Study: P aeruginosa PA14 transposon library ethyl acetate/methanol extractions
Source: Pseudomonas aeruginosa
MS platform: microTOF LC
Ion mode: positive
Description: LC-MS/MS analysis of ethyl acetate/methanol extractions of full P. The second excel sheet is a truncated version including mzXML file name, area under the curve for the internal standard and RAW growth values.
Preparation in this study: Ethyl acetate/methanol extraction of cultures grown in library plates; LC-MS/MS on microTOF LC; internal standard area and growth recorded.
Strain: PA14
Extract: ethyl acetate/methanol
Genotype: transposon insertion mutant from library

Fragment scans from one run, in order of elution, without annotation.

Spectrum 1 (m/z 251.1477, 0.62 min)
<peak_list>
<pt mz="195.114" y="100"/>
<pt mz="110.073" y="27"/>
<pt mz="178.130" y="20"/>
<pt mz="166.060" y="16"/>
<pt mz="167.113" y="14"/>
<pt mz="234.118" y="14"/>
<pt mz="198.916" y="11"/>
<pt mz="122.073" y="11"/>
<pt mz="194.136" y="10"/>
<pt mz="234.952" y="9"/>
<pt mz="125.071" y="8"/>
<pt mz="224.158" y="6"/>
<pt mz="86.093" y="5"/>
<pt mz="109.066" y="5"/>
</peak_list>

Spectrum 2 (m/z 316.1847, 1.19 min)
<peak_list>
<pt mz="215.138" y="100"/>
<pt mz="216.138" y="16"/>
<pt mz="153.135" y="15"/>
<pt mz="260.056" y="14"/>
<pt mz="201.121" y="11"/>
<pt mz="296.915" y="8"/>
<pt mz="297.926" y="8"/>
<pt mz="163.105" y="7"/>
<pt mz="224.139" y="7"/>
<pt mz="214.969" y="5"/>
</peak_list>

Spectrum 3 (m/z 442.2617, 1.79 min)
<peak_list>
<pt mz="230.114" y="100"/>
<pt mz="244.130" y="38"/>
<pt mz="213.090" y="34"/>
<pt mz="212.100" y="17"/>
<pt mz="233.065" y="13"/>
<pt mz="167.077" y="11"/>
<pt mz="245.107" y="11"/>
<pt mz="231.113" y="10"/>
<pt mz="185.156" y="8"/>
<pt mz="265.149" y="8"/>
<pt mz="243.064" y="7"/>
<pt mz="214.100" y="6"/>
<pt mz="86.105" y="6"/>
<pt mz="116.073" y="6"/>
</peak_list>

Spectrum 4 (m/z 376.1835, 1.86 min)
<peak_list>
<pt mz="312.190" y="100"/>
<pt mz="239.139" y="84"/>
<pt mz="229.152" y="74"/>
<pt mz="181.096" y="30"/>
<pt mz="153.098" y="30"/>
<pt mz="125.068" y="29"/>
<pt mz="267.128" y="28"/>
<pt mz="201.126" y="24"/>
<pt mz="313.181" y="23"/>
<pt mz="341.142" y="22"/>
<pt mz="217.084" y="22"/>
<pt mz="294.180" y="19"/>
<pt mz="227.136" y="13"/>
<pt mz="182.065" y="12"/>
</peak_list>

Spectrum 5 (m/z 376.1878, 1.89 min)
<peak_list>
<pt mz="229.151" y="100"/>
<pt mz="312.193" y="89"/>
<pt mz="239.136" y="76"/>
<pt mz="153.101" y="42"/>
<pt mz="125.071" y="29"/>
<pt mz="294.180" y="22"/>
<pt mz="181.100" y="20"/>
<pt mz="230.157" y="17"/>
<pt mz="240.147" y="15"/>
<pt mz="193.098" y="13"/>
<pt mz="241.157" y="12"/>
<pt mz="313.191" y="12"/>
<pt mz="246.094" y="11"/>
<pt mz="136.079" y="10"/>
</peak_list>

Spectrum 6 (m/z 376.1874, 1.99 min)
<peak_list>
<pt mz="312.193" y="100"/>
<pt mz="229.152" y="78"/>
<pt mz="181.098" y="41"/>
<pt mz="70.062" y="40"/>
<pt mz="136.076" y="38"/>
<pt mz="125.070" y="32"/>
<pt mz="155.080" y="30"/>
<pt mz="183.074" y="26"/>
<pt mz="233.131" y="23"/>
<pt mz="220.147" y="17"/>
<pt mz="230.153" y="15"/>
<pt mz="267.124" y="14"/>
<pt mz="137.082" y="14"/>
<pt mz="279.115" y="13"/>
</peak_list>

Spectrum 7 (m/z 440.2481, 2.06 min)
<peak_list>
<pt mz="212.102" y="100"/>
<pt mz="184.111" y="38"/>
<pt mz="327.161" y="37"/>
<pt mz="167.081" y="37"/>
<pt mz="211.143" y="30"/>
<pt mz="183.147" y="29"/>
<pt mz="229.152" y="24"/>
<pt mz="70.064" y="21"/>
<pt mz="310.142" y="20"/>
<pt mz="196.056" y="17"/>
<pt mz="286.173" y="15"/>
<pt mz="213.104" y="15"/>
<pt mz="231.116" y="14"/>
<pt mz="423.221" y="13"/>
</peak_list>

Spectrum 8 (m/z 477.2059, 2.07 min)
<peak_list>
<pt mz="229.154" y="100"/>
<pt mz="378.135" y="48"/>
<pt mz="214.051" y="33"/>
<pt mz="237.121" y="29"/>
<pt mz="151.064" y="25"/>
<pt mz="281.078" y="23"/>
<pt mz="157.095" y="20"/>
<pt mz="221.105" y="20"/>
<pt mz="150.057" y="15"/>
<pt mz="249.094" y="15"/>
<pt mz="201.125" y="15"/>
<pt mz="235.068" y="15"/>
<pt mz="247.121" y="14"/>
<pt mz="226.119" y="12"/>
</peak_list>

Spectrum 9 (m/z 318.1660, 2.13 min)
<peak_list>
<pt mz="300.171" y="100"/>
<pt mz="227.118" y="61"/>
<pt mz="120.078" y="24"/>
<pt mz="244.163" y="23"/>
<pt mz="147.115" y="22"/>
<pt mz="255.110" y="20"/>
<pt mz="217.135" y="18"/>
<pt mz="153.096" y="17"/>
<pt mz="125.072" y="13"/>
<pt mz="181.093" y="12"/>
<pt mz="130.067" y="12"/>
<pt mz="301.172" y="11"/>
<pt mz="158.093" y="8"/>
<pt mz="121.082" y="8"/>
</peak_list>

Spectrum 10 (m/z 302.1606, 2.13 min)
<peak_list>
<pt mz="233.131" y="100"/>
<pt mz="197.131" y="55"/>
<pt mz="169.132" y="48"/>
<pt mz="136.076" y="37"/>
<pt mz="227.102" y="34"/>
<pt mz="147.078" y="20"/>
<pt mz="70.068" y="19"/>
<pt mz="130.056" y="17"/>
<pt mz="198.133" y="17"/>
<pt mz="180.127" y="16"/>
<pt mz="137.075" y="15"/>
<pt mz="244.128" y="14"/>
<pt mz="226.125" y="13"/>
<pt mz="243.113" y="12"/>
</peak_list>

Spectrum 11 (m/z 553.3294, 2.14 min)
<peak_list>
<pt mz="244.129" y="100"/>
<pt mz="211.144" y="21"/>
<pt mz="183.148" y="12"/>
<pt mz="245.128" y="11"/>
<pt mz="227.111" y="10"/>
<pt mz="212.106" y="8"/>
<pt mz="196.057" y="7"/>
<pt mz="147.076" y="7"/>
<pt mz="213.084" y="6"/>
<pt mz="229.154" y="5"/>
<pt mz="130.052" y="5"/>
<pt mz="184.102" y="5"/>
<pt mz="181.101" y="4"/>
<pt mz="98.056" y="4"/>
</peak_list>

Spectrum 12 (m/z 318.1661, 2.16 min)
<peak_list>
<pt mz="300.170" y="100"/>
<pt mz="227.117" y="48"/>
<pt mz="244.166" y="36"/>
<pt mz="181.095" y="36"/>
<pt mz="120.081" y="25"/>
<pt mz="226.154" y="18"/>
<pt mz="255.113" y="17"/>
<pt mz="125.070" y="16"/>
<pt mz="147.113" y="16"/>
<pt mz="84.079" y="16"/>
<pt mz="301.170" y="14"/>
<pt mz="217.130" y="12"/>
<pt mz="245.132" y="12"/>
<pt mz="203.114" y="12"/>
</peak_list>
